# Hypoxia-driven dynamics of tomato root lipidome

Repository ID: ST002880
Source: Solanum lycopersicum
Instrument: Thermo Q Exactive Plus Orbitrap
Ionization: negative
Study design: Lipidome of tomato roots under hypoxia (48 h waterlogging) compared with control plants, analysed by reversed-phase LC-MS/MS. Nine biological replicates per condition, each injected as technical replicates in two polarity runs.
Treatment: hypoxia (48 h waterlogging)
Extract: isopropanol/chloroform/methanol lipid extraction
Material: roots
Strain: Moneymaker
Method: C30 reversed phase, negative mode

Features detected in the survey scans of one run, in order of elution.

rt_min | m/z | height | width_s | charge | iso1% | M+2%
0.98 | 403.1976 | 1.1e5 | 11 | - | - | -
0.98 | 277.8881 | 1.1e5 | 10 | - | - | -
0.98 | 175.0604 | 1.0e5 | 18 | - | - | -
0.98 | 491.2132 | 1.0e5 | 10 | - | - | -
0.98 | 164.0343 | 1.0e5 | 6 | - | - | -
1.01 | 447.1877 | 4.9e5 | 13 | 1 | 24 | -
1.01 | 257.1031 | 4.5e5 | 10 | - | - | -
1.01 | 177.0549 | 4.4e5 | 8 | - | - | -
1.01 | 257.0820 | 4.3e5 | 8 | - | - | -
1.01 | 163.0391 | 4.2e5 | 11 | - | - | -
1.01 | 282.1137 | 3.9e5 | 13 | - | - | -
1.01 | 168.0293 | 3.8e5 | 10 | - | - | -
1.01 | 238.0719 | 3.6e5 | 10 | - | - | -
1.01 | 149.0233 | 3.5e5 | 11 | - | - | -
1.01 | 143.0702 | 3.4e5 | 11 | - | - | -
1.01 | 229.1078 | 3.3e5 | 10 | - | - | -
1.01 | 356.1069 | 3.2e5 | 13 | - | - | -
1.01 | 271.1553 | 3.2e5 | 19 | - | - | -
1.01 | 358.1299 | 3.2e5 | 13 | 1 | 31 | -
1.01 | 213.0764 | 3.1e5 | 14 | - | - | -
1.01 | 154.0135 | 3.1e5 | 8 | - | - | -
1.01 | 176.0344 | 3.1e5 | 6 | - | - | -
1.01 | 155.0703 | 3.1e5 | 8 | - | - | -
1.01 | 259.1188 | 2.9e5 | 8 | - | - | -
1.01 | 122.0234 | 2.9e5 | 8 | - | - | -
1.01 | 273.0900 | 2.8e5 | 10 | - | - | -
1.01 | 431.2289 | 2.7e5 | 8 | - | - | -
1.01 | 241.1080 | 2.7e5 | 11 | - | - | -
1.01 | 245.1030 | 2.4e5 | 6 | - | - | -
1.01 | 341.1970 | 2.4e5 | 13 | - | - | -
1.01 | 273.1347 | 2.4e5 | 10 | - | - | -
1.01 | 247.1185 | 2.4e5 | 8 | - | - | -
1.01 | 477.2346 | 2.4e5 | 11 | - | - | -
1.01 | 435.1877 | 2.3e5 | 13 | - | - | -
1.01 | 214.1081 | 2.3e5 | 11 | - | - | -
1.01 | 200.1286 | 2.1e5 | 10 | - | - | -
1.01 | 417.2135 | 2.0e5 | 11 | - | - | -
1.01 | 115.0195 | 2.0e5 | 6 | - | - | -
1.01 | 343.1400 | 2.0e5 | 11 | - | - | -
1.01 | 379.1615 | 2.0e5 | 13 | - | - | -
1.01 | 147.0440 | 1.9e5 | 10 | - | - | -
1.01 | 255.0666 | 1.9e5 | 6 | - | - | -
1.01 | 161.0809 | 1.9e5 | 8 | - | - | -
1.01 | 259.1551 | 1.9e5 | 13 | - | - | -
1.01 | 103.0386 | 1.9e5 | 21 | - | - | -
1.01 | 283.1182 | 1.9e5 | 11 | - | - | -
1.01 | 115.0387 | 1.8e5 | 17 | - | - | -
1.01 | 311.1503 | 1.8e5 | 11 | - | - | -
1.01 | 611.2560 | 1.8e5 | 8 | - | - | -
1.01 | 267.1239 | 1.8e5 | 11 | - | - | -
1.01 | 351.1234 | 1.7e5 | 6 | - | - | -
1.01 | 281.1395 | 1.7e5 | 10 | - | - | -
1.01 | 569.2450 | 1.7e5 | 13 | - | - | -
1.01 | 116.0784 | 1.6e5 | 11 | - | - | -
1.01 | 357.1921 | 1.6e5 | 8 | - | - | -
1.01 | 479.2502 | 1.6e5 | 11 | - | - | -
1.01 | 127.0388 | 1.4e5 | 33 | - | - | -
1.01 | 323.1502 | 1.4e5 | 14 | - | - | -
1.01 | 271.1188 | 1.4e5 | 10 | - | - | -
1.01 | 169.0497 | 1.4e5 | 14 | - | - | -
1.01 | 127.0752 | 1.3e5 | 19 | - | - | -
1.01 | 461.2033 | 1.3e5 | 13 | - | - | -
1.01 | 259.0646 | 1.3e5 | 13 | - | - | -
1.01 | 297.1344 | 1.3e5 | 6 | - | - | -
1.01 | 233.1028 | 1.2e5 | 16 | - | - | -
1.01 | 475.2185 | 1.1e5 | 10 | - | - | -
1.01 | 259.0978 | 1.1e5 | 10 | - | - | -
1.01 | 262.1085 | 1.1e5 | 11 | - | - | -
1.01 | 161.0445 | 1.0e5 | 26 | - | - | -
1.01 | 182.0450 | 1.0e5 | 6 | - | - | -
1.01 | 198.0400 | 1.0e5 | 11 | - | - | -
1.01 | 291.1451 | 9.3e4 | 8 | - | - | -
1.03 | 257.1395 | 4.7e5 | 11 | - | - | -
1.03 | 327.2178 | 4.2e5 | 14 | - | - | -
1.03 | 207.0657 | 4.1e5 | 10 | - | - | -
1.03 | 320.2233 | 3.9e5 | 6 | - | - | -
1.03 | 479.2137 | 3.8e5 | 8 | - | - | -
1.03 | 167.1068 | 3.6e5 | 8 | - | - | -
1.03 | 125.0959 | 3.6e5 | 11 | - | - | -
1.03 | 305.1183 | 3.3e5 | 14 | - | - | -
1.03 | 121.0326 | 3.2e5 | 6 | - | - | -
1.03 | 135.0439 | 3.1e5 | 8 | - | - | -
1.03 | 323.1865 | 3.0e5 | 10 | - | - | -
1.03 | 245.1393 | 3.0e5 | 16 | - | - | -
1.03 | 497.2244 | 3.0e5 | 6 | - | - | -
1.03 | 279.1603 | 2.5e5 | 13 | - | - | -
1.03 | 267.0876 | 2.4e5 | 10 | - | - | -
1.03 | 273.1709 | 2.4e5 | 16 | - | - | -
1.03 | 231.1236 | 2.4e5 | 10 | - | - | -
1.03 | 118.0286 | 2.4e5 | 6 | - | - | -
1.03 | 102.0546 | 2.4e5 | 6 | - | - | -
1.03 | 179.0706 | 2.1e5 | 10 | - | - | -
1.03 | 209.0813 | 2.1e5 | 10 | - | - | -
1.03 | 236.0927 | 2.0e5 | 6 | - | - | -
1.03 | 583.2604 | 1.9e5 | 6 | - | - | -
1.03 | 195.0657 | 1.9e5 | 10 | - | - | -
1.03 | 155.1067 | 1.9e5 | 8 | - | - | -
1.03 | 301.2022 | 1.8e5 | 11 | - | - | -
1.03 | 308.1586 | 1.8e5 | 8 | - | - | -
1.03 | 301.1294 | 1.8e5 | 16 | - | - | -
1.03 | 223.0972 | 1.6e5 | 11 | - | - | -
1.03 | 165.0183 | 1.3e5 | 19 | - | - | -
1.03 | 625.2713 | 1.2e5 | 6 | - | - | -
1.03 | 167.0704 | 1.1e5 | 18 | - | - | -
1.03 | 369.1924 | 1.1e5 | 11 | - | - | -
1.03 | 105.0179 | 1.0e5 | 8 | - | - | -
1.06 | 146.9222 | 3.6e5 | 13 | - | - | -
1.06 | 251.0174 | 2.6e5 | 8 | - | - | -
1.06 | 135.0287 | 2.4e5 | 11 | - | - | -
1.06 | 261.0980 | 2.2e5 | 13 | - | - | -
1.06 | 153.0910 | 2.0e5 | 10 | - | - | -
1.06 | 225.0549 | 1.9e5 | 10 | - | - | -
1.06 | 161.0347 | 1.9e5 | 6 | - | - | -
1.06 | 299.1864 | 1.6e5 | 16 | - | - | -
1.06 | 392.2082 | 1.4e5 | 8 | - | - | -
1.06 | 171.9460 | 1.4e5 | 18 | - | - | -
1.06 | 183.1383 | 1.3e5 | 10 | - | - | -
1.06 | 265.1447 | 1.2e5 | 8 | - | - | -
1.06 | 275.1503 | 1.2e5 | 10 | - | - | -
1.06 | 128.0340 | 1.1e5 | 16 | - | - | -
1.06 | 293.1398 | 1.0e5 | 10 | - | - | -
1.06 | 313.2021 | 7.7e4 | 13 | - | - | -
1.08 | 199.1333 | 4.6e5 | 14 | - | - | -
1.08 | 185.1175 | 3.9e5 | 13 | - | - | -
1.08 | 152.0343 | 3.5e5 | 8 | - | - | -
1.08 | 303.1451 | 2.8e5 | 14 | - | - | -
1.08 | 271.0281 | 1.8e5 | 6 | - | - | -
1.08 | 347.1713 | 1.5e5 | 8 | - | - | -
1.08 | 197.1176 | 1.4e5 | 13 | - | - | -
1.08 | 158.9671 | 1.1e5 | 6 | - | - | -
1.08 | 351.1815 | 9.1e4 | 10 | - | - | -
1.11 | 175.0239 | 3.7e5 | 10 | - | - | -
1.11 | 285.1709 | 2.7e5 | 14 | - | - | -
1.11 | 318.1264 | 2.4e5 | 10 | - | - | -
1.11 | 166.0500 | 2.1e5 | 18 | - | - | -
1.11 | 370.2219 | 1.1e5 | 14 | - | - | -
1.11 | 395.2075 | 1.0e5 | 11 | - | - | -
1.11 | 411.1596 | 1.0e5 | 6 | - | - | -
1.14 | 315.1814 | 4.6e5 | 14 | - | - | -
1.14 | 165.9781 | 4.1e5 | 19 | - | - | -
1.14 | 101.0593 | 4.0e5 | 13 | - | - | -
1.14 | 381.1532 | 3.4e5 | 13 | - | - | -
1.14 | 280.0617 | 3.3e5 | 6 | - | - | -
1.14 | 217.1441 | 3.3e5 | 10 | - | - | -
1.14 | 296.1504 | 2.9e5 | 10 | - | - | -
1.14 | 311.1867 | 2.7e5 | 14 | - | - | -
1.14 | 213.1491 | 2.6e5 | 10 | - | - | -
1.14 | 134.8638 | 2.4e5 | 10 | - | - | -
1.14 | 192.1023 | 1.9e5 | 10 | - | - | -
1.14 | 413.1429 | 1.5e5 | 8 | - | - | -
1.14 | 158.9091 | 9.7e4 | 14 | - | - | -
1.14 | 273.2073 | 8.4e4 | 10 | - | - | -
1.16 | 343.1691 | 4.7e5 | 6 | - | - | -
1.16 | 132.8666 | 4.6e5 | 10 | - | - | -
1.16 | 257.1758 | 4.3e5 | 8 | - | - | -
1.16 | 625.3595 | 4.2e5 | 5 | - | - | -
1.16 | 617.2814 | 4.0e5 | 6 | - | - | -
1.16 | 343.2128 | 4.0e5 | 8 | - | - | -
1.16 | 392.0935 | 3.7e5 | 6 | - | - | -
1.16 | 231.1598 | 3.5e5 | 8 | - | - | -
1.16 | 423.1638 | 3.3e5 | 8 | - | - | -
1.16 | 367.0853 | 2.9e5 | 8 | - | - | -
1.16 | 495.2865 | 2.8e5 | 10 | - | - | -
1.16 | 207.1385 | 2.6e5 | 14 | - | - | -
1.16 | 341.1606 | 2.4e5 | 16 | - | - | -
1.16 | 177.0913 | 2.4e5 | 8 | - | - | -
1.16 | 329.1972 | 2.3e5 | 11 | - | - | -
1.16 | 577.3383 | 2.3e5 | 5 | - | - | -
1.16 | 318.1922 | 2.1e5 | 8 | - | - | -
1.16 | 269.1759 | 1.9e5 | 14 | - | - | -
1.16 | 287.2227 | 1.9e5 | 11 | - | - | -
1.16 | 285.2071 | 1.9e5 | 11 | - | - | -
1.16 | 283.1917 | 1.8e5 | 8 | - | - | -
1.16 | 435.2236 | 1.7e5 | 10 | - | - | -
1.16 | 319.1764 | 1.7e5 | 10 | - | - | -
1.16 | 337.1662 | 1.6e5 | 14 | - | - | -
1.16 | 355.1765 | 1.6e5 | 18 | - | - | -
1.16 | 349.2022 | 1.5e5 | 8 | - | - | -
1.16 | 355.2127 | 1.4e5 | 11 | - | - | -
1.16 | 291.1603 | 1.3e5 | 14 | - | - | -
1.16 | 307.1916 | 1.3e5 | 11 | - | - | -
1.16 | 245.1758 | 1.3e5 | 11 | - | - | -
1.16 | 383.2078 | 1.2e5 | 10 | - | - | -
1.16 | 351.2177 | 1.0e5 | 8 | - | - | -
1.16 | 159.0387 | 8.0e4 | 11 | - | - | -
1.16 | 369.2285 | 6.3e4 | 16 | - | - | -
1.19 | 201.1489 | 4.5e5 | 8 | - | - | -
1.19 | 445.1140 | 4.1e5 | 6 | - | - | -
1.19 | 325.1660 | 3.5e5 | 16 | - | - | -
1.19 | 361.1328 | 3.2e5 | 14 | - | - | -
1.19 | 224.0923 | 3.0e5 | 6 | - | - | -
1.19 | 225.1492 | 3.0e5 | 10 | - | - | -
1.19 | 249.1493 | 2.4e5 | 14 | - | - | -
1.19 | 397.1479 | 2.3e5 | 16 | - | - | -
1.19 | 271.1915 | 2.3e5 | 8 | - | - | -
1.19 | 211.1334 | 2.2e5 | 13 | - | - | -
1.19 | 268.1557 | 2.0e5 | 6 | - | - | -
1.19 | 281.1758 | 2.0e5 | 18 | - | - | -
1.19 | 357.2284 | 1.7e5 | 6 | - | - | -
1.19 | 399.2023 | 1.5e5 | 5 | - | - | -
1.19 | 339.2330 | 1.5e5 | 16 | - | - | -
1.19 | 194.0351 | 1.4e5 | 440 | - | - | -
1.19 | 394.2961 | 1.2e5 | 10 | - | - | -
1.19 | 428.0697 | 1.1e5 | 8 | - | - | -
1.22 | 168.8353 | 4.4e5 | 10 | - | - | -
1.22 | 165.8363 | 4.1e5 | 8 | - | - | -
1.22 | 135.8935 | 3.7e5 | 14 | - | - | -
1.22 | 447.2754 | 3.5e5 | 6 | - | - | -
1.22 | 242.0820 | 3.5e5 | 6 | - | - | -
1.22 | 215.1647 | 2.1e5 | 14 | - | - | -
1.22 | 313.2385 | 2.0e5 | 19 | - | - | -
1.22 | 382.2391 | 1.9e5 | 5 | - | - | -
1.22 | 153.8675 | 1.8e5 | 6 | - | - | -
1.22 | 661.3247 | 1.8e5 | 11 | - | - | -
1.22 | 207.8362 | 1.7e5 | 8 | - | - | -
1.22 | 418.0408 | 1.7e5 | 8 | - | - | -
1.22 | 132.8989 | 1.7e5 | 13 | - | - | -
1.22 | 278.1877 | 1.6e5 | 5 | - | - | -
1.22 | 167.8333 | 1.4e5 | 6 | - | - | -
1.22 | 255.8222 | 1.2e5 | 5 | - | - | -
1.22 | 137.8906 | 1.2e5 | 10 | - | - | -
1.22 | 303.1370 | 8.6e4 | 10 | - | - | -
1.22 | 196.8537 | 7.7e4 | 16 | - | - | -
1.24 | 215.0839 | 3.1e5 | 6 | - | - | -
1.24 | 278.0253 | 2.0e5 | 16 | - | - | -
1.24 | 312.7692 | 1.7e5 | 6 | - | - | -
1.24 | 412.0837 | 1.5e5 | 13 | - | - | -
1.24 | 359.2228 | 1.5e5 | 5 | - | - | -
1.24 | 174.8276 | 1.2e5 | 8 | - | - | -
1.24 | 319.1318 | 9.2e4 | 6 | - | - | -
1.24 | 363.2026 | 7.0e4 | 11 | - | - | -
1.27 | 369.1531 | 2.4e5 | 19 | - | - | -
1.27 | 179.8914 | 2.3e5 | 14 | - | - | -
1.27 | 163.8963 | 1.9e5 | 10 | - | - | -
1.27 | 314.7659 | 1.7e5 | 6 | - | - | -
1.27 | 173.8682 | 1.3e5 | 10 | - | - | -
1.27 | 293.1008 | 1.2e5 | 16 | - | - | -
1.27 | 215.8681 | 9.5e4 | 8 | - | - | -
1.27 | 179.0286 | 8.2e4 | 10 | - | - | -
1.27 | 181.8885 | 8.1e4 | 10 | - | - | -
1.30 | 322.7977 | 1.3e5 | 10 | - | - | -
1.30 | 324.7947 | 9.0e4 | 8 | - | - | -
1.30 | 165.8935 | 6.7e4 | 11 | - | - | -
1.32 | 430.1638 | 4.4e5 | 8 | 1 | 20 | 31
1.32 | 238.1527 | 1.2e5 | 21 | - | - | -
1.32 | 112.9882 | 1.2e5 | 14 | - | - | -
1.32 | 426.1379 | 7.5e4 | 8 | - | - | -
1.32 | 220.0175 | 6.6e4 | 11 | - | - | -
1.32 | 288.0309 | 6.4e4 | 10 | - | - | -
1.32 | 337.1505 | 6.4e4 | 10 | - | - | -
1.32 | 227.0921 | 5.6e4 | 18 | - | - | -
1.35 | 509.1639 | 4.6e5 | 29 | 1 | 22 | -
1.35 | 555.1537 | 2.6e5 | 30 | 1 | 40 | -
1.35 | 113.0231 | 2.3e5 | 10 | - | - | -
1.35 | 442.1979 | 1.5e5 | 27 | - | - | -
1.35 | 540.1174 | 1.4e5 | 27 | - | - | -
1.35 | 112.9977 | 9.3e4 | 16 | - | - | -
1.35 | 539.1099 | 9.2e4 | 19 | - | - | -
1.35 | 112.0026 | 7.9e4 | 32 | - | - | -
1.35 | 183.0654 | 6.8e4 | 10 | - | - | -
1.35 | 233.0664 | 6.0e4 | 24 | - | - | -
1.35 | 163.0390 | 5.7e4 | 13 | - | - | -
1.38 | 541.1015 | 5.9e4 | 27 | - | - | -
1.43 | 146.9222 | 4.5e5 | 22 | - | - | -
1.43 | 193.9307 | 9.9e4 | 51 | - | - | -
1.43 | 661.3493 | 9.5e4 | 19 | - | - | -
1.43 | 158.9674 | 6.5e4 | 19 | - | - | -
1.46 | 115.9149 | 1.2e5 | 14 | - | - | -
1.46 | 112.9460 | 9.8e4 | 14 | - | - | -
1.46 | 228.9938 | 8.5e4 | 56 | - | - | -
1.48 | 267.1531 | 2.2e5 | 13 | - | - | -
1.48 | 115.8786 | 1.2e5 | 11 | - | - | -
1.48 | 207.9307 | 6.0e4 | 78 | - | - | -
1.48 | 476.2785 | 5.7e4 | 13 | - | - | -
1.48 | 536.2993 | 5.3e4 | 29 | - | - | -
1.51 | 660.3427 | 3.4e5 | 18 | - | - | -
1.51 | 253.1808 | 7.0e4 | 27 | - | - | -
1.51 | 531.3030 | 6.0e4 | 8 | - | - | -
1.51 | 305.0486 | 5.3e4 | 16 | - | - | -
1.54 | 257.9085 | 1.9e5 | 25 | - | - | -
1.54 | 239.0668 | 1.7e5 | 21 | - | - | -
1.54 | 200.8508 | 1.3e5 | 24 | - | - | -
1.54 | 258.0567 | 1.2e5 | 16 | - | - | -
1.54 | 417.8757 | 1.2e5 | 19 | 1 | 35 | -
1.54 | 287.9037 | 7.7e4 | 13 | - | - | -
1.54 | 350.0463 | 5.6e4 | 18 | - | - | -
1.54 | 201.8488 | 5.4e4 | 22 | - | - | -
1.54 | 191.9245 | 5.3e4 | 17 | - | - | -
1.56 | 286.0515 | 1.5e5 | 13 | - | - | -
1.56 | 346.0725 | 9.7e4 | 10 | - | - | -
1.56 | 197.8559 | 8.6e4 | 24 | - | - | -
1.56 | 213.9182 | 8.5e4 | 16 | - | - | -
1.56 | 129.9351 | 7.7e4 | 14 | - | - | -
1.56 | 174.9254 | 7.2e4 | 14 | - | - | -
1.56 | 241.9134 | 5.5e4 | 13 | - | - | -
1.56 | 396.0883 | 5.3e4 | 32 | - | - | -
1.56 | 242.1759 | 5.0e4 | 68 | - | - | -
1.59 | 152.9774 | 5.6e4 | 51 | - | - | -
1.59 | 232.9314 | 5.4e4 | 19 | - | - | -
1.62 | 481.2022 | 9.3e4 | 19 | - | - | -
1.64 | 421.2267 | 4.3e5 | 14 | 1 | 27 | -
1.64 | 353.2006 | 2.9e5 | 10 | - | - | -
1.64 | 160.9344 | 2.4e5 | 161 | - | - | -
1.64 | 146.9265 | 2.3e5 | 324 | - | - | -
1.64 | 148.9379 | 1.6e5 | 145 | - | - | -
1.64 | 267.1966 | 8.6e4 | 27 | - | - | -
1.64 | 116.9313 | 8.0e4 | 21 | - | - | -
1.64 | 159.9381 | 7.1e4 | 26 | - | - | -
1.64 | 187.8880 | 6.3e4 | 22 | - | - | -
1.64 | 150.9152 | 5.1e4 | 54 | - | - | -
1.64 | 184.8890 | 4.9e4 | 49 | - | - | -
1.64 | 457.1830 | 4.9e4 | 8 | - | - | -
1.67 | 147.9200 | 3.8e5 | 123 | - | - | -
1.67 | 334.1659 | 3.7e5 | 27 | - | - | -
1.67 | 206.9721 | 2.4e5 | 118 | - | - | -
1.67 | 395.1714 | 2.1e5 | 30 | 1 | 31 | -
1.67 | 144.9282 | 1.1e5 | 40 | - | - | -
1.67 | 178.9769 | 1.1e5 | 45 | - | - | -
1.67 | 154.9731 | 1.1e5 | 32 | - | - | -
1.67 | 215.8455 | 1.0e5 | 41 | - | - | -
1.67 | 362.9706 | 9.0e4 | 19 | - | - | -
1.67 | 314.8606 | 8.3e4 | 10 | - | - | -
1.67 | 396.1930 | 6.3e4 | 14 | - | - | -
1.67 | 171.1382 | 6.1e4 | 14 | - | - | -
1.67 | 490.7862 | 5.8e4 | 40 | - | - | -
1.70 | 146.9222 | 4.5e5 | 316 | - | - | -
1.70 | 316.0620 | 2.4e5 | 19 | 1 | 19 | -
1.70 | 225.8970 | 1.9e5 | 6 | - | - | -
1.70 | 196.9212 | 1.8e5 | 392 | - | - | -
1.70 | 215.8680 | 1.7e5 | 5 | - | - | -
1.70 | 229.1806 | 1.3e5 | 22 | - | - | -
1.70 | 312.9711 | 1.0e5 | 25 | - | - | -
1.70 | 217.8535 | 8.9e4 | 61 | - | - | -
1.70 | 112.9894 | 8.6e4 | 13 | - | - | -
1.70 | 351.2209 | 7.2e4 | 10 | - | - | -
1.70 | 219.1750 | 5.9e4 | 13 | - | - | -
1.70 | 320.2232 | 4.9e4 | 29 | - | - | -
1.72 | 271.0644 | 3.4e5 | 19 | - | - | -
1.72 | 562.3151 | 3.3e5 | 21 | - | - | -
1.72 | 297.1708 | 2.0e5 | 27 | - | - | -
1.72 | 314.9680 | 1.3e5 | 24 | - | - | -
1.72 | 293.2123 | 1.2e5 | 30 | - | - | -
1.72 | 277.1446 | 1.2e5 | 24 | - | - | -
1.72 | 159.0387 | 1.0e5 | 29 | - | - | -
1.72 | 144.9778 | 9.8e4 | 16 | - | - | -
1.72 | 311.1326 | 5.0e4 | 22 | - | - | -
1.75 | 234.1577 | 4.6e5 | 19 | - | - | -
1.75 | 216.8533 | 3.7e5 | 94 | - | - | -
1.75 | 102.9305 | 2.1e5 | 92 | - | - | -
1.75 | 144.9586 | 9.1e4 | 25 | - | - | -
1.75 | 111.0074 | 8.2e4 | 10 | - | - | -
1.75 | 132.9149 | 5.7e4 | 89 | - | - | -
1.78 | 474.2626 | 2.5e5 | 26 | 1 | 26 | -
1.78 | 315.2541 | 1.8e5 | 27 | 1 | 21 | -
1.78 | 128.9273 | 1.7e5 | 116 | - | - | -
1.78 | 151.9878 | 1.5e5 | 145 | - | - | -
1.78 | 397.2267 | 1.2e5 | 11 | - | - | -
1.78 | 144.8657 | 1.1e5 | 32 | - | - | -
1.78 | 158.9097 | 9.3e4 | 22 | - | - | -
1.78 | 352.0932 | 6.5e4 | 21 | - | - | -
1.80 | 309.1744 | 3.7e5 | 18 | 1 | 16 | -
1.80 | 221.1543 | 3.5e5 | 21 | 1 | 15 | -
1.80 | 171.1017 | 3.0e5 | 35 | - | - | -
1.80 | 423.2754 | 2.2e5 | 10 | 1 | 29 | -
1.80 | 115.9150 | 1.7e5 | 40 | - | - | -
1.80 | 158.9676 | 1.3e5 | 27 | - | - | -
1.80 | 563.3186 | 9.0e4 | 27 | - | - | -
1.80 | 100.9286 | 5.5e4 | 57 | - | - | -
1.80 | 441.2530 | 5.0e4 | 24 | - | - | -
1.83 | 291.2003 | 3.7e5 | 22 | 1 | 22 | -
1.83 | 295.2279 | 1.4e5 | 30 | 1 | 24 | -
1.83 | 243.1964 | 8.4e4 | 45 | - | - | -
1.83 | 584.3959 | 6.5e4 | 30 | - | - | -
1.83 | 263.1653 | 5.5e4 | 30 | - | - | -
1.86 | 249.1495 | 1.4e5 | 14 | - | - | -
1.86 | 115.9227 | 1.3e5 | 33 | - | - | -
1.86 | 411.0500 | 6.1e4 | 17 | - | - | -
1.86 | 132.9275 | 5.8e4 | 46 | - | - | -
1.86 | 469.2808 | 5.3e4 | 29 | - | - | -
1.88 | 130.9277 | 4.4e5 | 64 | - | - | -
1.88 | 148.9177 | 2.8e5 | 452 | - | - | -
1.88 | 134.9264 | 1.1e5 | 43 | - | - | -
1.88 | 159.0402 | 1.0e5 | 16 | - | - | -
1.88 | 380.0935 | 7.8e4 | 21 | - | - | -
1.88 | 413.0506 | 6.6e4 | 22 | - | - | -
1.88 | 410.0510 | 5.0e4 | 19 | - | - | -
1.91 | 351.0907 | 2.5e5 | 22 | - | - | -
1.91 | 115.9600 | 1.7e5 | 25 | - | - | -
1.91 | 113.0231 | 1.7e5 | 24 | - | - | -
1.91 | 291.1605 | 1.3e5 | 25 | - | - | -
1.91 | 116.9677 | 8.0e4 | 37 | - | - | -
1.93 | 112.9883 | 9.6e4 | 37 | - | - | -
1.93 | 116.9688 | 7.2e4 | 35 | - | - | -
1.96 | 135.8936 | 2.7e5 | 33 | - | - | -
1.96 | 160.9174 | 2.3e5 | 29 | - | - | -
1.96 | 358.9764 | 2.2e5 | 25 | 1 | 20 | 101
1.96 | 170.8323 | 1.8e5 | 25 | - | - | -
1.96 | 199.8043 | 1.5e5 | 14 | - | - | -
1.96 | 163.8393 | 1.5e5 | 6 | - | - | -
1.96 | 346.1448 | 1.5e5 | 24 | 1 | 19 | -
